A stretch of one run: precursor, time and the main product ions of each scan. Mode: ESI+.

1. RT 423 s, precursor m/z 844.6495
M/Z,rel. int.
184.0738,116
786.5975,1000
844.6498,148

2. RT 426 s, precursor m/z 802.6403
M/Z,rel. int.
184.0736,188
744.5886,1000
802.6284,475

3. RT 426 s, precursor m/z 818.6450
M/Z,rel. int.
184.0742,1000
550.3285,44
633.5820,57
635.5394,33
759.5281,207
760.5845,974
815.9892,32

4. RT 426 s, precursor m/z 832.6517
M/Z,rel. int.
184.0734,137
649.5145,99
773.5049,122
774.5976,1000

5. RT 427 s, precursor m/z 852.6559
M/Z,rel. int.
184.0733,119
793.5107,30
794.6042,1000

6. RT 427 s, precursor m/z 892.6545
M/Z,rel. int.
184.0728,83
810.5972,24
832.5164,44
834.5963,1000
892.6522,178

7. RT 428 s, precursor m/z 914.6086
M/Z,rel. int.
184.0734,124
630.2804,21
720.5878,1000
746.6122,39
815.6350,62
832.5825,78
832.6237,21
914.5983,698

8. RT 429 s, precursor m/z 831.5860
M/Z,rel. int.
184.0746,108
185.0785,15
186.0783,13
469.2740,8
506.2772,10
506.3503,16
506.3694,50
507.3619,12
528.3399,73
629.5559,33
648.5523,27
678.4729,13
689.4627,19
744.5884,19
759.6270,11
772.4894,21
772.5341,30
772.5649,26
772.5891,8
772.6091,9
773.5494,18
773.6185,190
786.6206,9
787.6349,16
812.6173,55
813.6825,8
828.9326,14
831.5919,1000

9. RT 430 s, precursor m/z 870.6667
M/Z,rel. int.
184.0742,107
812.6132,1000
870.6675,154

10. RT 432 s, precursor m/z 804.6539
M/Z,rel. int.
184.0738,146
195.0361,32
253.0892,108
746.6047,1000
804.6544,167

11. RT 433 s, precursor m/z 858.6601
M/Z,rel. int.
184.0735,113
675.5349,127
799.5202,173
800.6135,1000

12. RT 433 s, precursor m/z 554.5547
M/Z,rel. int.
252.2725,28
253.2731,41
254.2775,20
264.2697,255
265.2737,433
266.2768,213
282.2785,36
283.2833,58
284.2877,34
506.5219,33
518.5203,112
534.5273,30
536.5323,1000

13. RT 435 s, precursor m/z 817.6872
M/Z,rel. int.
184.0743,310
634.5220,21
758.5193,92
759.5561,57
759.6357,1000
817.6758,440

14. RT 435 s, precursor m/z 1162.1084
M/Z,rel. int.
59.0634,34
184.0724,35
574.5140,29
610.5865,1000
759.6303,50
760.6432,25
762.5945,75
762.6249,171
763.6095,76
764.6089,34
780.5895,26
781.1030,64
781.5903,30
781.6280,127
782.5493,26
782.6598,128
784.5706,165
784.6111,100
785.5922,98
785.6160,26
786.6277,51
796.6105,30
796.6435,26
797.6277,26
800.5560,26
808.6004,35
1162.1185,21

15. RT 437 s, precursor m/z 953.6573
M/Z,rel. int.
184.0737,156
759.6319,1000
953.6633,277

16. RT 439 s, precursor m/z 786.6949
M/Z,rel. int.
125.0007,40
184.0741,1000
185.0766,256
768.6423,98
784.1251,75

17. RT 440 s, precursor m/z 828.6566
M/Z,rel. int.
184.0736,153
385.2711,27
769.5039,30
770.6002,1000
811.6757,22

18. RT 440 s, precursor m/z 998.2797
M/Z,rel. int.
184.0722,6
221.0847,29
223.0564,6
266.9954,7
267.0084,8
281.0510,39
297.0832,15
341.0093,40
341.0331,40
355.0730,229
359.0270,9
371.1003,165
429.0750,47
429.0965,93
445.1232,134
503.0983,45
503.1253,57
519.1349,7
593.1699,17
762.6141,11
788.5956,8
788.6193,8
796.6205,16
810.5963,8
963.2176,26
963.2516,23
963.2743,30
998.2894,1000

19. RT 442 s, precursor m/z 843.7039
M/Z,rel. int.
184.0741,216
785.6508,1000
843.6977,155

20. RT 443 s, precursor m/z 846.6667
M/Z,rel. int.
184.0743,135
788.6120,1000

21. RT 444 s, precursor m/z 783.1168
M/Z,rel. int.
124.9982,30
184.0726,1000
185.0768,76
600.5815,22
602.5890,20
641.5684,74
723.5401,43
724.4838,20
724.5593,145
765.6392,39
781.0905,35

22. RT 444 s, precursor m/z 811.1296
M/Z,rel. int.
125.0003,34
184.0736,1000
751.5213,23
788.6135,27
793.6525,79
809.0638,46

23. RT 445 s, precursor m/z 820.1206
M/Z,rel. int.
184.0731,812
760.5212,26
761.6215,293
762.5938,1000
820.1187,199

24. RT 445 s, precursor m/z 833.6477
M/Z,rel. int.
184.0734,6
650.5812,157
774.5738,255
775.6213,14
830.9773,6
833.6465,1000

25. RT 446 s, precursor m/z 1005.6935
M/Z,rel. int.
184.0731,130
811.5854,55
811.6652,1000
1005.6908,242

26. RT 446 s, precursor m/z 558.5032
M/Z,rel. int.
285.2414,277
299.2608,21
313.2733,360
341.3123,26
523.4695,1000
541.4676,38
558.5030,220

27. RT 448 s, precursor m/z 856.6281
M/Z,rel. int.
184.0732,181
796.6442,49
797.6106,25
798.6320,1000

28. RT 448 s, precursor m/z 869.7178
M/Z,rel. int.
184.0737,162
811.5774,39
811.6642,1000

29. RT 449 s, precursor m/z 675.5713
M/Z,rel. int.
59.0628,737
184.0712,125
184.0857,29
675.5794,1000

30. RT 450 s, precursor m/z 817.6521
M/Z,rel. int.
184.0730,171
185.0773,37
186.0797,15
758.5602,28
758.5906,15
759.5695,330
759.6686,11
761.5753,8
796.6396,7
799.6602,11
813.6824,7
814.6202,8
817.6441,1000

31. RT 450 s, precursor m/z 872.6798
M/Z,rel. int.
184.0732,110
814.6286,1000
872.6707,279

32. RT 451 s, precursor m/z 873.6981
M/Z,rel. int.
184.0733,106
814.6293,79
815.6328,1000

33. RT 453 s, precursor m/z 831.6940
M/Z,rel. int.
184.0740,330
773.6496,578
831.6905,1000

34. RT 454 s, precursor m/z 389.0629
M/Z,rel. int.
116.9687,279
134.9789,41
152.9898,21
195.0366,1000
371.0553,208
389.0631,67

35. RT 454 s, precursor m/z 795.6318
M/Z,rel. int.
184.0735,18
590.5914,9
612.5645,146
736.5577,265
795.6290,1000

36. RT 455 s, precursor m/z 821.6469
M/Z,rel. int.
184.0739,13
638.5825,145
762.5765,231
763.6025,56
821.6458,1000

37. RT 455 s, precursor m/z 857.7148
M/Z,rel. int.
184.0739,192
799.6646,1000
857.7064,169

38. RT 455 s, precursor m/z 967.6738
M/Z,rel. int.
184.0736,124
772.5993,22
773.6489,1000
967.6722,284

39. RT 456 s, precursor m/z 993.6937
M/Z,rel. int.
184.0733,150
799.6642,1000
993.6932,216

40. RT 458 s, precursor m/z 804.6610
M/Z,rel. int.
184.0732,648
185.0766,106
186.0771,46
387.2898,47
621.4860,148
663.5556,26
745.4773,140
745.5930,31
746.6017,1000
786.5995,41
787.6013,32
788.6088,29
799.6743,57
800.6677,42
802.0692,28

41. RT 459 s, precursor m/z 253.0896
M/Z,rel. int.
59.0633,439
88.9374,26
114.9528,28
116.9682,709
134.9788,65
152.9888,27
195.0362,1000
253.0903,120

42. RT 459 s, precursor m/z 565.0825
M/Z,rel. int.
116.9687,26
195.0364,230
268.9501,21
311.0003,32
329.0087,100
353.0419,32
371.0525,1000
565.0762,75

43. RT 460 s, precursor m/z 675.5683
M/Z,rel. int.
59.0637,323
184.0729,415
195.0374,180
475.3239,216
481.4080,174
616.1756,295
640.6212,150
675.5743,1000

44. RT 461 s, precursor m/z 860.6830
M/Z,rel. int.
184.0727,126
195.0348,50
196.0385,21
666.5148,49
677.5401,24
801.5403,42
802.6312,1000

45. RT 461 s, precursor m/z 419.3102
M/Z,rel. int.
57.0744,38
71.0875,44
71.0998,18
85.1022,33
86.0992,26
127.1418,44
136.9289,25
149.0232,122
149.0372,22
162.9446,258
195.0337,40
222.0179,11
299.0359,37
314.9863,443
315.0410,51
333.0079,26
338.9590,39
384.3081,168
410.2993,224
410.9616,58
416.3162,44
419.3110,1000

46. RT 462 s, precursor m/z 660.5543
M/Z,rel. int.
203.1805,41
269.2247,90
287.2362,135
313.2748,22
337.2779,41
339.2887,1000
361.2740,183
625.5144,311
643.5242,374
660.5519,952

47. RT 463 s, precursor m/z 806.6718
M/Z,rel. int.
184.0742,250
386.2768,23
389.3033,29
586.5857,29
604.5942,28
665.5839,34
748.6126,1000

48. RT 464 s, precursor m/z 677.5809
M/Z,rel. int.
59.0625,271
579.5143,41
579.5358,275
617.1840,70
641.5189,43
677.5789,1000

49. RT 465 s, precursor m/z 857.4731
M/Z,rel. int.
184.0737,187
195.0356,75
787.6790,30
798.6354,36
799.6666,1000

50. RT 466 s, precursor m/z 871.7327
M/Z,rel. int.
184.0742,195
813.6815,1000
871.7377,128

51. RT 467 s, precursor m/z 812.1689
M/Z,rel. int.
184.0736,856
185.0771,52
626.5747,245
627.5349,24
627.5823,138
628.5927,78
652.5989,156
653.6020,88
750.5720,278
751.5711,177
751.6229,30
752.5857,146
753.5529,75
776.5956,252
777.5941,132
787.6638,690
788.6703,537
789.6647,28
809.6462,1000
810.6573,919
812.1624,269

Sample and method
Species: Homo sapiens
Sample: material: fasted plasma; clinical group: healthy control; method: positive mode QTOF
Dataset: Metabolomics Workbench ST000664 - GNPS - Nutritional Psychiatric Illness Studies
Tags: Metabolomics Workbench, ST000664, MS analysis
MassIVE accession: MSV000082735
